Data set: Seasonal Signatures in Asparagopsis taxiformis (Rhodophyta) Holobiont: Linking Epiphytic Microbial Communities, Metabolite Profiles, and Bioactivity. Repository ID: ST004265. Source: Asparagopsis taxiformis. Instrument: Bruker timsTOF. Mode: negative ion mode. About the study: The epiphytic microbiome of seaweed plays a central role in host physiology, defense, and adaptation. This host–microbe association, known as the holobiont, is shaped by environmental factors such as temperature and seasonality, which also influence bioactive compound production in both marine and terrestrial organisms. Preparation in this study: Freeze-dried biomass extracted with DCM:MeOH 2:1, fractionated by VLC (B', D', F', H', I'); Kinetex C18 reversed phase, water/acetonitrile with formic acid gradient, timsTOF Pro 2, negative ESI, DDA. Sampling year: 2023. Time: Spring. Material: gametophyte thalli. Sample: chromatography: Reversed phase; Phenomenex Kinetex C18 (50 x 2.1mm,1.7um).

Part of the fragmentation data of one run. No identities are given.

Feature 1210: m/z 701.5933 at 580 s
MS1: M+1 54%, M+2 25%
126.9046 (67), 242.9868 (5), 304.9999 (5), 312.2915 (43), 312.3033 (9), 313.3027 (5), 476.2788 (13), 477.2540 (5), 496.2812 (6), 516.2880 (12), 641.5741 (100), 642.5728 (59), 643.5704 (12)

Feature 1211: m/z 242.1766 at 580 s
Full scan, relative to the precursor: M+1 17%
225.1484 (100), 242.1769 (59)

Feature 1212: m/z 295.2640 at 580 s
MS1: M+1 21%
124.2833 (2), 295.2639 (100)

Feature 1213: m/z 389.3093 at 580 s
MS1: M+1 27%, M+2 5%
329.2892 (100)

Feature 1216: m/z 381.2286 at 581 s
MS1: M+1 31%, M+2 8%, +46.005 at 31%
126.9070 (42), 381.2292 (100)

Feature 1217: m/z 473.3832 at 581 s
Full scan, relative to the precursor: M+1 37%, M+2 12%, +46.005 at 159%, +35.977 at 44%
219.0874 (14), 457.3519 (28), 473.3869 (100)

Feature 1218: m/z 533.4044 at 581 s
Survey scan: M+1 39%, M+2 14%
126.9052 (6), 473.3859 (100), 474.3876 (37), 475.3834 (6)

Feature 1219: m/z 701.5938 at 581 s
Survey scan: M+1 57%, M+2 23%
126.9053 (87), 284.9983 (11), 285.9996 (6), 312.2893 (33), 313.2836 (11), 313.2951 (7), 314.3027 (6), 476.2759 (7), 496.2806 (10), 497.2853 (9), 641.5730 (100), 642.5350 (7), 642.5751 (70), 643.5753 (22)

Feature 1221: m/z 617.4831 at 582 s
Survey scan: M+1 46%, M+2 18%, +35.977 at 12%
126.9049 (100), 363.1879 (67), 468.2235 (22), 531.3716 (90), 532.3794 (39), 601.4252 (20), 601.4484 (90), 602.4464 (62), 603.4553 (22), 617.4791 (32)

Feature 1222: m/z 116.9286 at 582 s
100.9259 (58), 116.9286 (100)

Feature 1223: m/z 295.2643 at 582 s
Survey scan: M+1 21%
295.2635 (100), 295.3919 (3)

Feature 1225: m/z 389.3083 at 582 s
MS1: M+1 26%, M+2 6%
329.2875 (100)

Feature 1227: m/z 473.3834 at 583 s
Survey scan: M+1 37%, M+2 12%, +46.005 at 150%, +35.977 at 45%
473.3851 (100)

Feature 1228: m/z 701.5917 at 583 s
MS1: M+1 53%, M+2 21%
126.9044 (46), 305.0064 (5), 312.2895 (33), 313.2953 (12), 369.2999 (5), 370.2882 (5), 476.2745 (11), 496.2778 (13), 516.2916 (5), 516.9071 (6), 592.8406 (6), 641.5724 (100), 642.5781 (40), 643.5610 (7), 643.5784 (9)

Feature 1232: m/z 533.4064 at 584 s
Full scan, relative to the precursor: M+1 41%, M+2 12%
126.9048 (7), 127.0011 (2), 219.0898 (3), 473.3854 (100), 474.3888 (34), 475.3861 (6)

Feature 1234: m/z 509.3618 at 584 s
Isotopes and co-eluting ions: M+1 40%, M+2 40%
126.9064 (100)

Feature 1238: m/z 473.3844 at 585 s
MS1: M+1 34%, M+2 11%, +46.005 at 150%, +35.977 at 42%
457.3454 (10), 473.3831 (100)

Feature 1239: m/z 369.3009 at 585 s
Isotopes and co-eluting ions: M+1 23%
309.1830 (100)

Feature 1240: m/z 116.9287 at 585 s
100.9261 (51), 116.9289 (100)

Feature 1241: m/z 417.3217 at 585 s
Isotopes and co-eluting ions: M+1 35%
126.0190 (100), 283.2614 (61)

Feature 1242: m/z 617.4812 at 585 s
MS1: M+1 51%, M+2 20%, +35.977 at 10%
126.9045 (71), 363.1844 (100), 364.1905 (22), 531.3680 (51), 532.3796 (41), 533.3751 (23), 601.4520 (78), 602.4431 (23), 617.4768 (27)

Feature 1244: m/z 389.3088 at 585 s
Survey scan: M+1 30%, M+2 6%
329.2939 (100)

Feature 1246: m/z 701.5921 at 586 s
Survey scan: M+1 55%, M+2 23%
126.9046 (46), 264.9859 (5), 312.2913 (24), 313.2942 (8), 436.2654 (6), 516.2868 (7), 550.8903 (4), 641.5728 (100), 641.6105 (4), 642.5399 (4), 642.5751 (47), 643.5724 (15)

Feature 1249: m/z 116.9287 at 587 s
100.9263 (70), 116.9299 (100)

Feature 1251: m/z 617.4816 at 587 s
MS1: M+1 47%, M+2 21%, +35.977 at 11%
126.8974 (15), 126.9048 (24), 363.1851 (93), 364.1871 (21), 531.3718 (96), 532.3696 (13), 533.3729 (15), 601.4502 (100), 602.4531 (54), 617.4819 (24)

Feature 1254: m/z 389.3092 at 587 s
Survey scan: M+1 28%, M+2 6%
329.2873 (100), 330.2873 (28)

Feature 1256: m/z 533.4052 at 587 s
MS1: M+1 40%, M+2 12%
126.9047 (6), 219.0874 (2), 457.3541 (3), 458.3448 (2), 473.3846 (100), 474.3865 (35), 475.3799 (7)

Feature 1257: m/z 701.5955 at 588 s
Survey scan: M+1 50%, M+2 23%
116.9298 (4), 126.9051 (41), 226.8340 (5), 312.2620 (4), 312.2916 (37), 313.2962 (8), 456.2667 (4), 496.2802 (6), 540.2737 (4), 641.5730 (100), 642.5758 (50), 643.5716 (14)

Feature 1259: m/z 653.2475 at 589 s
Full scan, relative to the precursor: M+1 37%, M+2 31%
126.9046 (100), 282.2782 (90)

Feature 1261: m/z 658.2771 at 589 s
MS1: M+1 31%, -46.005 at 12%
126.9051 (100), 196.8440 (14), 312.2813 (11), 332.1593 (15)

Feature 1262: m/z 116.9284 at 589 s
100.9253 (100), 116.9296 (73)

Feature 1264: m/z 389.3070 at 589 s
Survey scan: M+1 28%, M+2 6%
329.2887 (100)

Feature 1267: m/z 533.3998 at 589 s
110.0019 (2), 126.9060 (5), 291.8918 (2), 473.3529 (3), 473.3858 (100), 473.4175 (2), 474.3883 (32), 475.3878 (10)

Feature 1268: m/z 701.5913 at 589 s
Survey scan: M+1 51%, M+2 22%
126.9050 (19), 161.0451 (3), 305.0016 (3), 312.2917 (38), 313.2897 (10), 313.2976 (6), 436.2615 (5), 456.2743 (5), 476.2787 (6), 496.2822 (5), 516.2895 (5), 641.5721 (100), 642.5397 (5), 642.5778 (34), 643.5842 (8)

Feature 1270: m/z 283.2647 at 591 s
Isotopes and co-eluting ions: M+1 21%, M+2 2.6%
282.2516 (3), 283.2648 (100)

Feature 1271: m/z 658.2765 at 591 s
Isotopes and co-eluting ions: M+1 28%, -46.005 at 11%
126.9047 (100), 312.2890 (18)

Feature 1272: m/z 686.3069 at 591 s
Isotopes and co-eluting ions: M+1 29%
126.9051 (100), 312.2898 (85), 395.2491 (22), 641.5751 (84)

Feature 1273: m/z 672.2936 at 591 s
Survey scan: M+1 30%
126.9053 (100), 282.2811 (17), 284.2595 (41), 285.2621 (11), 428.2325 (9), 448.2433 (15), 468.2469 (14), 489.2599 (11)

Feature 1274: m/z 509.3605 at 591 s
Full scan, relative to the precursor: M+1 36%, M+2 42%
423.1523 (100)

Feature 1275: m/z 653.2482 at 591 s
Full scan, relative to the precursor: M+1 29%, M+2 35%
126.9043 (100), 282.2792 (41), 295.2585 (23)

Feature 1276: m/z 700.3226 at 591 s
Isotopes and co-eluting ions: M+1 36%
126.9049 (45), 153.0934 (4), 264.9943 (6), 312.2901 (52), 313.2929 (16), 314.2918 (5), 436.2594 (5), 456.2715 (8), 476.2753 (15), 496.2809 (22), 516.2934 (7), 517.2944 (7), 641.5721 (100), 642.5751 (31)

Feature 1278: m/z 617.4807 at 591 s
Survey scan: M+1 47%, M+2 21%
126.9053 (44), 283.2662 (40), 284.2677 (34), 289.1497 (18), 363.1862 (94), 364.1886 (38), 365.1823 (23), 531.3735 (100), 532.3767 (28), 533.3737 (26), 601.4515 (70), 602.4511 (54), 603.4556 (26), 617.4766 (56)

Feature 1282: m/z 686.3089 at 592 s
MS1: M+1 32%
126.9043 (98), 312.2822 (81), 312.2914 (82), 313.2966 (30), 456.2702 (25), 476.2810 (33), 622.9279 (33), 641.5757 (100), 642.5718 (33)

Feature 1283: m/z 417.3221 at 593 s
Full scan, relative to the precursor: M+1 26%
365.1642 (100)

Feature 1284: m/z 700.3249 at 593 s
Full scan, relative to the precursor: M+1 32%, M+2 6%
126.9056 (32), 216.9908 (4), 305.0016 (10), 306.0042 (5), 312.2905 (100), 313.2953 (22), 456.2710 (10), 476.2585 (6), 476.2731 (9), 477.2827 (6), 496.2609 (4), 496.2830 (15), 497.2846 (8), 516.2866 (8), 540.2449 (4), 540.2784 (5), 641.5731 (69), 642.5778 (31)

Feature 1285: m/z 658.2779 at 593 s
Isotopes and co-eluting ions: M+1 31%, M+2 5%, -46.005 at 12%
101.8327 (18), 126.9042 (100), 284.2593 (52), 312.2904 (22)

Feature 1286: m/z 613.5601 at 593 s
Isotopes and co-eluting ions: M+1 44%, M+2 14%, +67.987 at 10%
126.9051 (1), 283.2644 (100), 284.2673 (14), 285.2709 (1), 534.3558 (1)

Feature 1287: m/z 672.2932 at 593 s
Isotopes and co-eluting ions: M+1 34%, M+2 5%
126.9047 (43), 282.2770 (20), 284.2592 (100), 285.2657 (13), 405.0408 (8), 408.2307 (12), 448.2414 (17), 468.2549 (11)

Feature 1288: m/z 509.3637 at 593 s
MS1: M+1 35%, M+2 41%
126.9022 (100), 433.2649 (83)

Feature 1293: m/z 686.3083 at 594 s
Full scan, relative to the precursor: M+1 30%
126.9039 (96), 134.8955 (15), 283.2660 (16), 312.2926 (81), 329.2881 (22), 395.2411 (29), 399.0561 (13), 641.5774 (100), 642.5788 (21)

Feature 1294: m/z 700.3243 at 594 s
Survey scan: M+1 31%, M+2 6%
126.9057 (26), 264.9897 (5), 283.2641 (3), 305.0057 (5), 312.2909 (100), 313.2947 (28), 405.0364 (3), 436.2627 (8), 456.2719 (7), 476.2749 (20), 477.2686 (4), 477.2834 (4), 496.2841 (16), 497.2874 (5), 516.2886 (20), 540.2816 (3), 641.5732 (69), 642.5763 (21)

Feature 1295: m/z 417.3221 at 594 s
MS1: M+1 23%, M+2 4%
255.2345 (100)

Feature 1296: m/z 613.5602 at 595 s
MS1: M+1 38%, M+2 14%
281.2473 (1), 283.2646 (100), 284.2673 (20), 285.2713 (2), 533.3552 (2), 534.3574 (2)

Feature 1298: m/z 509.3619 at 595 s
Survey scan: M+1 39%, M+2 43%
138.0567 (100)

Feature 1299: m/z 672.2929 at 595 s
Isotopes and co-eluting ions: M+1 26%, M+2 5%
126.9042 (76), 282.2809 (36), 284.2589 (100), 285.2505 (13), 339.3247 (17), 468.2559 (24), 513.2369 (17), 532.2427 (19), 611.3288 (28)

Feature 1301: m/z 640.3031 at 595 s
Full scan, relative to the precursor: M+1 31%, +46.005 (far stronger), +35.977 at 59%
126.9052 (100), 281.2549 (5), 283.2643 (71), 284.2688 (5), 520.2466 (8)

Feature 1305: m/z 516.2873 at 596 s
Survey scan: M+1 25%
126.9052 (100), 473.3764 (46)

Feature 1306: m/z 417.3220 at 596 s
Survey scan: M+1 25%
255.2353 (100)

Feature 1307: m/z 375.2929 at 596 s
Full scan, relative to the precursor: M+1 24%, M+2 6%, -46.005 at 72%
126.9091 (100)

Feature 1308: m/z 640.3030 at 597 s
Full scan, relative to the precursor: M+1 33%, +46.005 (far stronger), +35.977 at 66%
126.9049 (100), 161.1010 (16), 283.2639 (27), 284.2675 (11)

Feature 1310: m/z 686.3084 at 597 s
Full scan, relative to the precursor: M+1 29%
126.9047 (100), 312.2925 (55), 313.2930 (43), 329.2898 (18), 476.2770 (16), 496.2766 (18), 496.2890 (15), 516.2907 (19), 540.2694 (14), 641.5778 (77), 642.5707 (35)

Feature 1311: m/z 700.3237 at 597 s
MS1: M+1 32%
126.9045 (17), 216.9904 (5), 304.9994 (3), 305.0070 (4), 312.2909 (100), 313.2949 (21), 456.2659 (7), 457.2765 (3), 476.2752 (14), 477.2801 (5), 496.2799 (8), 497.2865 (4), 516.2880 (18), 517.2900 (2), 540.2687 (3), 641.5476 (7), 641.5740 (45), 642.5777 (18)

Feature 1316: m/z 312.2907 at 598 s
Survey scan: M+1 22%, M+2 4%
221.0666 (100)

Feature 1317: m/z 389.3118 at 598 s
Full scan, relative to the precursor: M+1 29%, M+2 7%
329.2864 (100)

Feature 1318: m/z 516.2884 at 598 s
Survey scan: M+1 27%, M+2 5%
126.9058 (100), 456.2634 (88)

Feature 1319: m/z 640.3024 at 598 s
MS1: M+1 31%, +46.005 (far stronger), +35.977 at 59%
126.9050 (100), 161.0993 (42), 283.2658 (16), 284.2645 (21), 309.2792 (15), 327.1652 (18), 478.1869 (13)

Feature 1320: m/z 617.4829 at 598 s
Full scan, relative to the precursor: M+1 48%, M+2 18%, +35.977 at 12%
126.9046 (21), 283.2654 (34), 284.2675 (24), 363.1847 (91), 531.3739 (100), 532.3711 (45), 533.3788 (15), 601.4523 (77), 602.4480 (34), 603.4493 (16), 617.4865 (67)

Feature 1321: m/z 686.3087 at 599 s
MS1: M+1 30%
126.9037 (48), 255.2264 (18), 264.9891 (10), 283.2662 (10), 312.2910 (100), 313.2935 (20), 476.2808 (12), 516.2815 (10), 516.2949 (12), 641.5736 (79), 642.5743 (15)

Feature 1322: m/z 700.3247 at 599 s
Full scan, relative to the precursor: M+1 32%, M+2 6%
126.9057 (25), 305.0056 (4), 312.2902 (100), 313.2932 (16), 314.2928 (2), 436.2666 (3), 456.2701 (11), 457.2702 (4), 476.2780 (17), 477.2758 (4), 496.2808 (18), 497.2874 (5), 516.2872 (13), 517.2879 (5), 540.2678 (7), 541.2733 (3), 641.5716 (55), 642.5753 (14)

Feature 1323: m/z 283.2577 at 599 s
283.2373 (1), 283.2641 (100)

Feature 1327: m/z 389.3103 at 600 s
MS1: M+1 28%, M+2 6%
329.2890 (100), 330.2916 (38)

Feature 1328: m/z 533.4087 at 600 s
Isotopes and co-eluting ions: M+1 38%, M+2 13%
126.9052 (10), 219.0870 (3), 387.2716 (3), 457.3503 (1), 473.3850 (100), 474.3863 (37), 475.3815 (6)

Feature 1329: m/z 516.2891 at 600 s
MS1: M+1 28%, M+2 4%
126.9051 (100), 185.1546 (30)

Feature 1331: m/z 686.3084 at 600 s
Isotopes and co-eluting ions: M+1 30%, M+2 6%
126.9060 (34), 312.2909 (100), 313.2928 (36), 456.2669 (14), 496.2813 (21), 540.2695 (17), 641.5689 (57), 642.5651 (14)
